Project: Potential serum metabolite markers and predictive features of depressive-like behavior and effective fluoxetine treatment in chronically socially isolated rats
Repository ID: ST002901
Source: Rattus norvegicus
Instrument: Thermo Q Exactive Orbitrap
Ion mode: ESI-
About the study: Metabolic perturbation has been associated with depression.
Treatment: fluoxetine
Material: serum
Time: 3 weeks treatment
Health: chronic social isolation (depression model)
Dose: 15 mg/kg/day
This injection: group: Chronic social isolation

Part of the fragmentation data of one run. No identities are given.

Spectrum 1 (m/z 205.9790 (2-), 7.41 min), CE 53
strong (>30%): 79.9578 252.0431
medium (5-30%): 91.0198 132.0230 166.0011 195.0461 223.0407 251.0349
weak (<5%): 114.8890 118.8862 165.1131 167.0523 273.3424 367.7009

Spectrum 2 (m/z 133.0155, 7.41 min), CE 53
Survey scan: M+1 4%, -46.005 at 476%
strong (>30%): 71.0141 115.0050
medium (5-30%): 72.9934 91.9741 133.0152

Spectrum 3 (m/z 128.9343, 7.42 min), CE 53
strong (>30%): 51.0612 53.8367 53.9776 64.9040 76.8191 79.2038 102.7642 118.3015 120.6913

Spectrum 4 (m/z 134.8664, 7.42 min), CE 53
strong (>30%): 134.8669
medium (5-30%): 55.1281 64.8466 69.8462 70.4323 80.8138 87.5415 89.0251 98.5492

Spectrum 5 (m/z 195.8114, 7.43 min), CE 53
strong (>30%): 160.8431
medium (5-30%): 54.0065 54.8829 57.6940 59.7214 78.6152 91.9754 100.3489 122.1763

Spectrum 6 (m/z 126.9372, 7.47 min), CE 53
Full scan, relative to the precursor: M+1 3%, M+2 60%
strong (>30%): 82.9464 91.9732
medium (5-30%): 58.0297 72.7607 77.1576 87.3412 98.4939

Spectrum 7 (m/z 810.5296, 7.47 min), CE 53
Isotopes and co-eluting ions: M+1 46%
strong (>30%): 78.9594
medium (5-30%): 152.9972 283.2643 810.5314
weak (<5%): 91.9718 91.9766 219.0454 276.0826

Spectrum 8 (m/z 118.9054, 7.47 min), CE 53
strong (>30%): 72.9934 75.0088 96.9046

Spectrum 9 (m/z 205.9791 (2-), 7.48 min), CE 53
strong (>30%): 79.9577 252.0428
medium (5-30%): 91.9752 132.0232 166.0011 166.5027 195.0459 223.0411 253.0469
weak (<5%): 91.0197 114.4641 150.3909 196.0490 251.0354

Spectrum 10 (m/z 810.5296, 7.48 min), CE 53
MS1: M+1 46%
strong (>30%): 78.9594
medium (5-30%): 152.9975 283.2644 284.2677
weak (<5%): 91.9743 145.1747 153.0688 275.2891 279.1633 355.1639 416.3291 654.9802 740.6122

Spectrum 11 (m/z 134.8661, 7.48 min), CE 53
strong (>30%): 134.8668
medium (5-30%): 65.9383 89.0252 89.0604 128.0208

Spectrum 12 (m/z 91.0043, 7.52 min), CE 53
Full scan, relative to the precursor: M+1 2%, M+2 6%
strong (>30%): 54.9911 57.8385 62.3785 65.2593 88.5042

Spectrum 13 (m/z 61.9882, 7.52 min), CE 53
strong (>30%): 61.9884

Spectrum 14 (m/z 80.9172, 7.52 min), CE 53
strong (>30%): 80.9173
weak (<5%): 61.9000

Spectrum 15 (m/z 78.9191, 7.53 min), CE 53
strong (>30%): 78.9193

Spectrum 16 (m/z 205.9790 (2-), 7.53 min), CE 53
strong (>30%): 79.9577 80.9174 81.9536 87.0094 252.0424
medium (5-30%): 78.9192 82.4020 91.0196 166.0008 166.5024 166.9985 195.0459 253.0468 254.0491

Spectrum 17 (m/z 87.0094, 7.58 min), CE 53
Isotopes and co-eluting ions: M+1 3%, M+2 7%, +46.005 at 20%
strong (>30%): 87.0093
medium (5-30%): 53.8425 72.8243

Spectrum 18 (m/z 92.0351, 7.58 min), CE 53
strong (>30%): 92.0351
medium (5-30%): 53.7933 75.9699

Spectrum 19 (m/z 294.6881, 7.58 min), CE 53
strong (>30%): 78.9192 80.9172 294.6888
weak (<5%): 79.9578 80.9654 91.9743

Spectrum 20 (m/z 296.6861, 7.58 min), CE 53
strong (>30%): 78.9192 80.9172
medium (5-30%): 296.6864

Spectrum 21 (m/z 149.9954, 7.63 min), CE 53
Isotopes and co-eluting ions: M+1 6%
strong (>30%): 73.9010 91.9749 106.0059 149.9959

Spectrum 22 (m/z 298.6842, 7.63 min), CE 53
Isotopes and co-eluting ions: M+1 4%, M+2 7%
strong (>30%): 80.9173
medium (5-30%): 298.6843
weak (<5%): 78.9194 91.9727

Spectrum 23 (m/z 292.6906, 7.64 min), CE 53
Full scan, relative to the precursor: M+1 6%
strong (>30%): 78.9192
medium (5-30%): 80.9172 292.6910

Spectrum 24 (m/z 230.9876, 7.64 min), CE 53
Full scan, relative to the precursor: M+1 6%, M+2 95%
strong (>30%): 78.9192 151.0408
medium (5-30%): 56.0345 91.9744 107.9476 114.1183

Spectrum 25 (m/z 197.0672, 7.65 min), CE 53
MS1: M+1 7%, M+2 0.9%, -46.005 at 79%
strong (>30%): 78.7001 79.9578 91.9734 92.9728

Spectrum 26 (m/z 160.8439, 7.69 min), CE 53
strong (>30%): 78.9192 80.9172
medium (5-30%): 160.8437
weak (<5%): 52.0872 78.4259 96.3973 111.5310 134.7028

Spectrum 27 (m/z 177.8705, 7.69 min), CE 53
strong (>30%): 78.9192 80.9173
medium (5-30%): 54.7129 63.3913 68.8125 69.9310 72.1493 72.6295 83.5253 118.5448

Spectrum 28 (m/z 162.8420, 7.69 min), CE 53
strong (>30%): 80.9172
weak (<5%): 65.2297 72.5646 95.5931 98.3990 99.5069 108.0770 138.4530

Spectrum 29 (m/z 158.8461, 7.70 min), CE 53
strong (>30%): 78.9192
medium (5-30%): 158.8465
weak (<5%): 70.9114 91.9747

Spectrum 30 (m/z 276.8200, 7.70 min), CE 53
strong (>30%): 78.9194 80.9172
medium (5-30%): 63.0574 91.9761 115.9571 128.9604 207.9758 249.9721

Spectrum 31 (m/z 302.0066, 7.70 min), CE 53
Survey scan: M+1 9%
strong (>30%): 80.9172
medium (5-30%): 78.9192 91.9732 144.0898 207.1172
weak (<5%): 55.0565 70.9411 77.0594 112.9987 213.0598 226.8771 265.9188 294.0934

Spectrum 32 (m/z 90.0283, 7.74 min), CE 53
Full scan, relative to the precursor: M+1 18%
strong (>30%): 90.0285
weak (<5%): 58.1013 72.0172 73.1476

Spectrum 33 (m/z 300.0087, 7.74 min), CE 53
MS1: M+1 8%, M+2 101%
strong (>30%): 78.9192
medium (5-30%): 80.9171
weak (<5%): 86.9882 91.9728

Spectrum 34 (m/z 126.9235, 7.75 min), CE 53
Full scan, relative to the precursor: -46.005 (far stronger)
strong (>30%): 80.9173 82.9465
medium (5-30%): 63.9946 65.0017 80.0711 91.9752 106.8666

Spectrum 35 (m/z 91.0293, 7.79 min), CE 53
strong (>30%): 91.0293
medium (5-30%): 52.2079 55.3678 64.7407 64.8564

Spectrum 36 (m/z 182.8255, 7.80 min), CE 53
strong (>30%): 78.9192 80.9172 182.8261
medium (5-30%): 91.9745
weak (<5%): 102.8591 166.1315

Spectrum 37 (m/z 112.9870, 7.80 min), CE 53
strong (>30%): 68.9958
medium (5-30%): 55.6829 56.9746 65.1283 91.9756

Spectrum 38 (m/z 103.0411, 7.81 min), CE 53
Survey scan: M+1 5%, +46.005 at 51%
strong (>30%): 59.0136 72.9932 75.0090 90.9671
medium (5-30%): 71.9482

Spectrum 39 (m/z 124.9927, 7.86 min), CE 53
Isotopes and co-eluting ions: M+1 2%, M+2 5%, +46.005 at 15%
strong (>30%): 79.9577 124.9927
medium (5-30%): 94.9817 106.9821

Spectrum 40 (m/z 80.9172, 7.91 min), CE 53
strong (>30%): 80.9172
weak (<5%): 57.9011 67.3882

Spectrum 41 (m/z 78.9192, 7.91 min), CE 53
strong (>30%): 78.9192
weak (<5%): 71.2142

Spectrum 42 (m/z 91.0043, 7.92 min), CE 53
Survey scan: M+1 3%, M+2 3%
strong (>30%): 51.6595 66.9876 75.8890 79.2814

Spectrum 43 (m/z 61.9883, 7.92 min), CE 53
strong (>30%): 61.9883

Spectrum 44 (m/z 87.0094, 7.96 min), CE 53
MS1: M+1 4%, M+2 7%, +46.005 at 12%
strong (>30%): 87.0093
medium (5-30%): 54.2608 55.1477 72.1745 81.3287

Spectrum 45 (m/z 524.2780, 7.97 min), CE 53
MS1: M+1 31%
strong (>30%): 78.9594 524.2787
medium (5-30%): 91.9753 196.0387
weak (<5%): 59.0137 62.9640 88.9544 107.8550 122.0023 140.0134 150.1498 151.9453 228.0348 327.2340

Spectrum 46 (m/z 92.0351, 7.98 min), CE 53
strong (>30%): 92.0354
medium (5-30%): 52.6076 55.8633 59.4065 60.1031 69.8279

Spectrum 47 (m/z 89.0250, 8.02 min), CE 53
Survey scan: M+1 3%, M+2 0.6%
strong (>30%): 89.0251
weak (<5%): 71.0140 87.0094

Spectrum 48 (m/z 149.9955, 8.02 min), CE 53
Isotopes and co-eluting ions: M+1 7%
strong (>30%): 85.3850 91.9729 99.3301 106.0052 130.6388 149.9962

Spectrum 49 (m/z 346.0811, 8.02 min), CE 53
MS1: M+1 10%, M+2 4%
strong (>30%): 52.0719 79.9578 91.9743 94.9818 124.9927 341.9765

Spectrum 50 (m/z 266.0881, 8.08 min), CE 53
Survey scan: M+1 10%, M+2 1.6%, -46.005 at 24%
strong (>30%): 60.8981 91.9716 91.9773 134.1070 138.8183 201.1812

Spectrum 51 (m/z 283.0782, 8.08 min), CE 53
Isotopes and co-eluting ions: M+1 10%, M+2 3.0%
strong (>30%): 61.9883 85.4037 91.9749 111.3496
medium (5-30%): 55.7173 62.3225 75.4068 88.6917 108.2859 121.4274 121.4367 210.5520

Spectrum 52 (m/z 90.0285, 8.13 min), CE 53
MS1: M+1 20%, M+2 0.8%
strong (>30%): 90.0284
weak (<5%): 50.3956 72.0171 72.7001 88.0128

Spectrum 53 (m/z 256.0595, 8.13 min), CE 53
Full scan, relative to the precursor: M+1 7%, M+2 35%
strong (>30%): 52.1137 65.3858 73.3155 91.9743 101.5902 102.5571 141.8267 182.0278 217.7224

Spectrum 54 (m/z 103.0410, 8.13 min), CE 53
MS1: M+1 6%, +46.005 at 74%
strong (>30%): 57.0344 59.0137 73.0298 103.0414
medium (5-30%): 58.0423

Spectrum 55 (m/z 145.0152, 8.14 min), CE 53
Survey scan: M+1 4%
strong (>30%): 59.7376 98.2695 101.0259 102.4495 135.0215 135.4989

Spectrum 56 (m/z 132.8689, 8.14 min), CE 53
strong (>30%): 115.0046 132.8692
medium (5-30%): 71.0140 72.9936

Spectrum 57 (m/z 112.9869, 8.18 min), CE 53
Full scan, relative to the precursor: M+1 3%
strong (>30%): 68.9958
medium (5-30%): 69.7219

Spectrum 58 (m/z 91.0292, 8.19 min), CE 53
strong (>30%): 91.0291
medium (5-30%): 53.6373 64.8997 68.4706 75.5385 85.5775

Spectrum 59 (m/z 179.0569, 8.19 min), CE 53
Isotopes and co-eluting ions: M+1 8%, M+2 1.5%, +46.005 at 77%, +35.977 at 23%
strong (>30%): 57.9756 77.6185 81.6356 91.9745 99.3996 109.0366
medium (5-30%): 63.6043

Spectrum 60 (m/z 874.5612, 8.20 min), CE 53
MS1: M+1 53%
strong (>30%): 78.9595 91.9750 814.5446 874.5637
medium (5-30%): 75.1014 168.0442 267.8430 328.9098 466.7285

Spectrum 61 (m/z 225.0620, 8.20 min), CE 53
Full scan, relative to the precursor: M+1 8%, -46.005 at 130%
strong (>30%): 56.8530 59.2327 60.2512 61.1015 62.8978 71.5997 108.0333

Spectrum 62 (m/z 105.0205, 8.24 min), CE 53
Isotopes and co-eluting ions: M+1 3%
strong (>30%): 72.9932 105.0206
medium (5-30%): 59.0137 75.0090

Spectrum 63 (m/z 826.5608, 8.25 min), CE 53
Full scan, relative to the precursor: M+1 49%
strong (>30%): 78.9593 767.5463
medium (5-30%): 91.9557 91.9758 255.2330 256.2368
weak (<5%): 59.0135 152.9951 168.0454 222.8709 357.2106 380.6935 442.7812 605.0970

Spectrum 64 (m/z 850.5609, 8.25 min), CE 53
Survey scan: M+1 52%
strong (>30%): 78.9594 790.5411 850.5615
medium (5-30%): 91.9755 255.2322 279.2325 459.4910
weak (<5%): 59.0138 91.8603 109.0577 127.1577 276.8006 345.7132 654.4520

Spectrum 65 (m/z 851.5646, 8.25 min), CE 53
strong (>30%): 78.9593 791.5449 851.5666
medium (5-30%): 94.1129 114.9657 255.2325 261.7488 279.2334 347.7192 359.7275 538.3700 690.1819

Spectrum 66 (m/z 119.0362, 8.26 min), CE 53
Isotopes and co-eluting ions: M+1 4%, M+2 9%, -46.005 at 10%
strong (>30%): 59.0136 72.9931 75.0090 91.9720 91.9777 119.0363

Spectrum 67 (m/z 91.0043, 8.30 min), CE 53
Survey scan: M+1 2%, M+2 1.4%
strong (>30%): 91.0291

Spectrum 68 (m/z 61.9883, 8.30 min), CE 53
strong (>30%): 61.9882

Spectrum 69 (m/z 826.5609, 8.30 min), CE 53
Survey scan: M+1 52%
strong (>30%): 78.9594 279.2330 768.5557
medium (5-30%): 255.2333 281.2494
weak (<5%): 85.9510 91.1005 92.0678 224.0723 350.0296 366.2646 396.2198

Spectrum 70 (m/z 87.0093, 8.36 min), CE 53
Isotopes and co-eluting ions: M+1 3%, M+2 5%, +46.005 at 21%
strong (>30%): 87.0095
medium (5-30%): 63.2587 81.8916

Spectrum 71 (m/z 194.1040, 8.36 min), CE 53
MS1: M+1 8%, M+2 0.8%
strong (>30%): 78.9143 91.9716 91.9775
medium (5-30%): 55.0184

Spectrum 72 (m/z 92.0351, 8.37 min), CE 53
strong (>30%): 92.0351
medium (5-30%): 57.5401 76.4992

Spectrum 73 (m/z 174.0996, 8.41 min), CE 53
strong (>30%): 75.0130 156.0764 174.0996
medium (5-30%): 129.9530

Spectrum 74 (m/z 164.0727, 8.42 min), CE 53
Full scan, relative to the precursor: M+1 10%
strong (>30%): 148.0498
medium (5-30%): 72.0092 73.0122 111.0697 111.9625 138.1412 152.0305

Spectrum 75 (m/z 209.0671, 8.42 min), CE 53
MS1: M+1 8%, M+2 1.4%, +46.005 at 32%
strong (>30%): 50.8328 85.6742 91.9734 113.0522 116.4459 119.4127 124.7254 138.7843

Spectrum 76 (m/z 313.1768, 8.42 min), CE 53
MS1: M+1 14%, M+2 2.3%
strong (>30%): 91.9732 147.0465 164.0729
medium (5-30%): 59.0129 72.0091 75.0534

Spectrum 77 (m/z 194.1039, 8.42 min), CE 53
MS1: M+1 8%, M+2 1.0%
strong (>30%): 50.1436 55.2244 60.2608 60.2924 85.5562 91.9774 117.3010 126.2208 136.0423 144.8268
medium (5-30%): 50.1051

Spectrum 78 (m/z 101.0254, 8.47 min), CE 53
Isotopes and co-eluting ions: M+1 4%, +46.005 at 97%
strong (>30%): 50.0907 51.1226 58.5708 75.2300 91.9758

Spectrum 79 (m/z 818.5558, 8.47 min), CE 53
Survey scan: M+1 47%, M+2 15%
strong (>30%): 78.9594 759.5411
medium (5-30%): 61.9881 91.0664 91.9748 171.1032 195.1414 255.2334 256.2370 277.2169 278.2208 290.8638 295.2285 296.2320

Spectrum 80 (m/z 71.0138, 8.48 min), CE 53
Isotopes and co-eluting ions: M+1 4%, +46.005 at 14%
strong (>30%): 71.0139

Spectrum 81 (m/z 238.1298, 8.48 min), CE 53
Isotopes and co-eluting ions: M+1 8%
strong (>30%): 79.9577 124.0088
medium (5-30%): 63.0264 78.0125 89.0252 91.9735 135.1096 155.1131 191.8017 193.7815 221.1075

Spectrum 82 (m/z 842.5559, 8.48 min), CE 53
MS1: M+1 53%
strong (>30%): 78.9592 782.5316 842.5554
medium (5-30%): 59.0136 91.9711 91.9773 131.8726 255.2334 279.2342 452.0691 523.1729 531.1656 556.7938

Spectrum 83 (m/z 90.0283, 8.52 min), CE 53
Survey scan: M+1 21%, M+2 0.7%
strong (>30%): 90.0284
weak (<5%): 52.3144

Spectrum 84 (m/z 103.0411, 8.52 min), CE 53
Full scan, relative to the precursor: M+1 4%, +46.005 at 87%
strong (>30%): 57.0344 59.0137 73.0296 103.0408
medium (5-30%): 59.0582

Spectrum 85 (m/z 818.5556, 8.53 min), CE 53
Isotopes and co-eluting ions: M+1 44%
strong (>30%): 78.9593
medium (5-30%): 98.9331 105.0584 113.0857 164.9063 255.2327 263.2697 409.1481 760.5361 800.4177

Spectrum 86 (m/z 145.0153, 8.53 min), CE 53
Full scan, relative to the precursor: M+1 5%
strong (>30%): 87.0090 90.0256 91.9726 125.9873

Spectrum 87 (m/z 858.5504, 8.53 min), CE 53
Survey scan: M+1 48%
strong (>30%): 78.9594 255.2336 858.5488
medium (5-30%): 90.0895 105.0331 157.1290 566.5995 571.2044 798.5336

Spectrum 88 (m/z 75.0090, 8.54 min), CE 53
strong (>30%): 75.0090

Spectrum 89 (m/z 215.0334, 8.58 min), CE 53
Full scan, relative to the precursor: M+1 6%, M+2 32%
strong (>30%): 56.0635 65.9198 76.9447 82.0301 141.0686

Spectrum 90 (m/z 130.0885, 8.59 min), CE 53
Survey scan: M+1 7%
strong (>30%): 130.0886
weak (<5%): 88.9830 120.9168 125.0979

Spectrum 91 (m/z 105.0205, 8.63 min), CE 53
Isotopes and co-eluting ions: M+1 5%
strong (>30%): 72.9933 75.0090 105.0205
medium (5-30%): 59.0137
